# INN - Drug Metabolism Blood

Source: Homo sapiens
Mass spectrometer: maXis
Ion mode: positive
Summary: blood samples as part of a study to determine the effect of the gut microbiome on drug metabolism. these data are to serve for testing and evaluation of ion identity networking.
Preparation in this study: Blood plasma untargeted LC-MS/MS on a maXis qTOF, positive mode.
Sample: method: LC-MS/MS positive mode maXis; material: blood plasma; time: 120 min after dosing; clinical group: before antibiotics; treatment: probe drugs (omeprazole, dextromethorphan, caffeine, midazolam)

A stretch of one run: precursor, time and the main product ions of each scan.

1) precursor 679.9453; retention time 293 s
90.9789   64
149.1144   42
193.1373   58
321.2379   42
335.1444   58
389.7610   42
405.7555   45
409.1451   57
420.3123   100
424.0765   53
491.7396   74
504.9674   64
513.0547   47
543.1270   38
591.5253   42
594.5439   53
599.3719   81
617.0035   45
647.9155   60
657.0812   47
677.4407   53
678.4169   100

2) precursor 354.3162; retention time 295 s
77.0043   26
77.8742   11
98.9852   9
101.0448   11
103.0550   12
117.0726   18
119.9548   7
121.0685   9
147.0809   12
148.0938   8
171.1216   11
213.2026   10
313.2624   9
313.2982   27
314.1639   8
314.2956   15
331.1231   8
331.3060   100
332.3038   22
333.2681   9
349.3181   8
354.3197   36

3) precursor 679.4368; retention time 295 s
103.0754   11
115.9641   11
129.0853   8
208.1451   10
249.1708   9
268.8285   10
274.0013   8
320.2382   9
321.2478   11
353.2791   11
381.0671   8
382.1840   10
383.1319   10
388.1356   8
437.8894   10
477.9232   8
501.3283   8
522.6569   10
537.9935   10
564.1545   8
565.5033   9
679.4405   100

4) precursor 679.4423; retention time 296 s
159.1393   100
206.0440   47
206.1382   48
296.1209   53
324.8072   61
353.2523   48
353.2899   60
433.2485   45
519.0285   47
549.2325   53
567.2569   42
615.5546   60
631.2393   55
640.9380   53
640.9890   76
655.3788   71
656.0901   97
656.4194   63
660.5336   52
668.9271   48
676.9848   61
677.4339   74

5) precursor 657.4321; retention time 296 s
89.0506   11
133.0890   8
134.0918   8
145.1220   9
158.9851   10
178.1451   10
272.7019   14
299.1431   8
319.2557   8
331.9687   8
344.0533   9
351.2500   10
392.2615   10
403.2707   10
491.3218   10
512.9119   10
519.2890   8
567.4407   9
617.0468   8
617.7958   9
655.4468   16
657.4272   100

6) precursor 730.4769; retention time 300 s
81.0338   14
87.0712   21
89.0543   14
238.1602   17
284.8175   17
311.0011   20
312.3382   18
385.7414   16
458.1085   15
519.3383   15
524.4570   16
572.2295   14
579.8837   17
612.7213   15
613.8961   19
616.4453   21
645.6127   19
646.5322   24
683.2214   18
711.6205   16
728.0211   16
730.4742   100

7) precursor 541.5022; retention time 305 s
141.1090   9
150.0694   12
180.0867   13
201.0102   8
202.0071   9
230.9321   9
241.2050   8
294.9603   8
325.2297   8
392.3503   15
393.1967   9
416.7844   11
433.9036   11
440.2215   11
453.6860   10
457.1223   8
473.3995   10
489.7105   12
501.3513   11
539.3092   12
539.3707   8
541.4978   100

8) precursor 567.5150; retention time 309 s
104.0816   13
173.0141   10
190.9277   8
192.0058   9
195.0113   10
247.2385   8
261.1539   9
270.1100   7
299.3107   10
312.1528   7
312.7725   9
335.1692   9
341.1300   8
391.3087   11
397.3403   8
441.2588   8
453.6905   8
473.3121   8
509.3123   12
549.4086   7
549.5114   30
567.5167   100

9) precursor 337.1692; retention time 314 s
126.0275   10
142.9776   9
170.9769   9
171.0389   16
174.9922   9
184.0013   9
185.0070   25
189.0056   11
190.0094   21
197.0108   17
198.9982   15
213.0042   9
223.2105   10
225.0454   12
227.0360   14
253.0742   10
258.1740   9
267.0992   12
293.1050   11
335.1475   16
335.2192   12
337.1710   100

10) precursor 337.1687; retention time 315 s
156.9796   5
170.9953   12
174.9879   8
184.9875   5
185.0117   22
189.0073   11
191.0053   6
193.0510   7
199.0091   8
203.0257   11
205.0546   6
211.0279   14
225.0447   14
227.0366   7
229.0420   7
231.0326   5
237.0390   5
239.0543   8
243.0530   5
267.0890   9
335.1706   5
337.1699   100

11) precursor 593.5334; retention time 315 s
89.0634   7
108.0922   5
121.1067   8
136.0488   7
185.8889   6
273.2161   6
278.1444   7
314.3389   6
315.0815   6
324.2487   6
339.1483   8
341.2475   8
353.2674   6
407.3530   9
425.1651   8
435.8301   8
520.6842   7
559.0272   8
575.5195   26
576.5221   18
590.4317   8
593.5339   100

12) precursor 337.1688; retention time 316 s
118.9823   7
153.0174   10
157.0032   11
167.0145   11
167.0379   10
170.9989   12
174.9944   19
181.0253   10
182.8836   7
182.9978   8
183.0507   7
189.0139   17
197.0109   7
199.0222   11
207.0612   7
223.0987   8
225.0423   29
239.0605   38
240.0710   7
265.0713   8
309.1462   7
337.1688   100

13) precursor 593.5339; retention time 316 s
107.0825   9
138.1408   8
161.1360   9
177.9853   8
223.1532   7
238.9493   8
245.2276   15
309.2892   9
313.7557   7
331.3196   10
340.1558   8
349.1887   8
357.0851   8
361.2402   8
406.3439   8
534.3279   8
575.5325   20
576.5310   16
590.4486   19
591.3959   7
591.7030   10
593.5298   100

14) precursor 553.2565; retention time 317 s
125.1345   7
205.0146   10
250.0549   7
259.0448   9
277.1136   7
283.2680   9
295.0032   6
327.2177   6
340.7834   11
358.3198   6
371.2711   6
434.9547   7
447.2685   7
475.6928   7
515.1614   7
550.4272   7
550.4678   8
550.6326   36
551.3816   11
551.6310   22
551.6804   7
553.2587   100

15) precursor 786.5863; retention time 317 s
118.0944   6
170.1296   5
184.0730   100
185.0784   14
362.9817   5
385.1869   4
448.9060   6
456.7731   5
479.3514   6
501.2495   8
505.7028   5
506.9663   4
577.5878   5
603.2307   5
606.0514   6
648.4164   4
715.0375   9
720.2336   6
725.9590   5
769.2238   6
780.2328   5
782.6240   5

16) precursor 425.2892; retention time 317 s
82.9439   4
116.1149   4
235.2213   4
242.9241   5
243.8804   6
302.1530   4
312.2535   8
341.1600   6
376.7678   6
405.3055   4
411.3359   5
423.3045   6
425.2870   100

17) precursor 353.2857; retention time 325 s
77.0063   6
81.0699   4
99.0796   3
101.0419   3
102.0373   3
126.9833   3
131.0886   3
147.0865   5
149.1057   3
189.0064   4
218.1949   3
235.2092   4
253.1980   3
255.1013   3
313.2930   10
331.1826   15
331.3092   20
349.1871   12
349.2936   5
350.1958   5
351.2355   9
353.2820   100

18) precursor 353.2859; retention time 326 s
77.0037   4
99.0445   5
131.0891   9
142.1557   3
158.9930   6
174.9955   9
177.0076   6
184.9880   6
187.0268   5
189.0041   5
191.0265   8
263.1283   4
291.3006   4
295.2843   4
312.1547   4
313.2952   14
315.7502   5
331.1775   9
331.3038   31
332.3089   5
351.2217   10
353.2834   100

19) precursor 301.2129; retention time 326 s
130.9291   4
140.1141   5
162.9157   4
240.2393   7
255.1186   3
257.2558   4
258.2553   22
259.2518   4
276.2637   12
298.2497   3
299.1811   3
301.2118   100

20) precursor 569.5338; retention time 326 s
117.0352   1
184.8859   1
184.9877   1
198.0857   1
235.0922   1
281.3018   2
299.2383   2
311.3111   2
313.2961   4
317.2621   1
331.3055   1
332.3068   1
401.1280   2
453.3412   1
506.1993   2
507.3053   1
525.3120   1
551.5253   7
552.5282   2
566.4102   1
567.5833   1
569.5319   100

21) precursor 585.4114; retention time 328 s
80.0229   19
133.0897   17
157.1059   19
245.1935   24
297.8097   17
299.1351   22
301.2191   18
303.0971   18
303.1537   22
327.2362   29
361.2324   100
361.2774   19
361.8105   19
362.2389   68
472.4099   28
503.2990   34
540.1915   19
549.4547   23
565.3852   19
582.4733   21
583.3712   28
585.4069   76

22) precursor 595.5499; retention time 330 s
97.0684   5
123.0481   4
123.1104   5
184.8746   5
233.9507   6
260.1124   5
285.7494   5
307.2300   6
319.2760   5
344.2213   5
371.3231   5
378.2878   5
391.2100   7
475.2033   5
511.2936   4
549.3768   4
577.5458   15
578.5337   5
581.3674   4
592.4622   6
593.3549   5
595.5515   100

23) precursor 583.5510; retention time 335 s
155.1074   10
237.0509   11
241.1980   10
267.0420   13
315.2422   11
361.2237   9
378.6995   9
381.0690   11
381.2931   11
382.3058   12
389.3424   15
394.9250   10
427.2728   10
457.3628   8
500.0639   9
506.3671   10
515.3104   9
535.4370   10
535.7147   8
566.5395   8
581.3965   9
583.5508   100

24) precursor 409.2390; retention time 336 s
81.0198   10
176.9925   10
181.0861   11
195.0706   10
199.0029   20
203.0299   11
223.1134   11
227.0544   12
231.0694   13
239.0418   11
295.1193   10
327.1836   41
342.3126   10
345.1989   100
346.1990   14
363.2107   26
365.2022   26
378.2361   14
381.2170   34
382.2164   11
383.2151   20
407.2658   11

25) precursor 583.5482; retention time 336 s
117.0337   10
175.0965   9
184.8890   18
204.0322   10
207.0034   9
215.1165   8
233.1782   9
284.8173   8
315.2392   8
341.9947   9
361.2310   7
381.0238   9
389.2305   9
402.7346   9
506.2868   8
521.4342   8
540.7413   15
553.4019   7
565.5373   15
567.3993   7
581.2060   10
583.5441   100

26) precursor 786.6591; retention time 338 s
125.0018   6
184.0742   100
185.0683   4
185.0899   4
389.2020   3
608.6183   3

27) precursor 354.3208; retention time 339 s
77.0037   13
85.0468   8
87.0244   10
113.0262   8
115.0612   8
117.0738   21
125.0609   8
131.0885   8
135.0865   8
139.0784   10
143.0884   9
159.1010   9
161.0995   8
179.0986   8
183.1592   8
229.2024   8
257.2313   9
313.2959   30
331.2703   9
331.3036   100
332.3109   25
354.3212   83

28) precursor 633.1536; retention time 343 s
169.0566   6
225.0623   10
238.1249   5
281.1796   8
308.2007   6
320.8629   5
356.0706   4
358.0732   7
372.1114   8
373.1071   16
390.3405   4
449.9291   4
462.3315   6
465.3815   5
465.7224   4
567.1016   4
571.2259   6
590.9667   5
600.3629   4
630.2358   5
630.4190   4
633.1464   100

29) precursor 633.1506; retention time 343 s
123.9965   3
162.9060   2
262.8508   3
268.9931   2
287.0119   2
288.0060   3
290.0942   2
299.0659   4
337.2490   2
353.2128   3
355.0731   7
357.0709   5
371.1161   2
372.1070   5
373.1116   5
375.0961   3
429.0981   3
447.1258   4
487.1534   2
546.6523   2
631.4698   3
633.1511   100

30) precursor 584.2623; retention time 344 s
227.1176   3
286.1327   21
287.1364   6
297.1250   6
299.1403   100
300.1428   19
584.2625   31
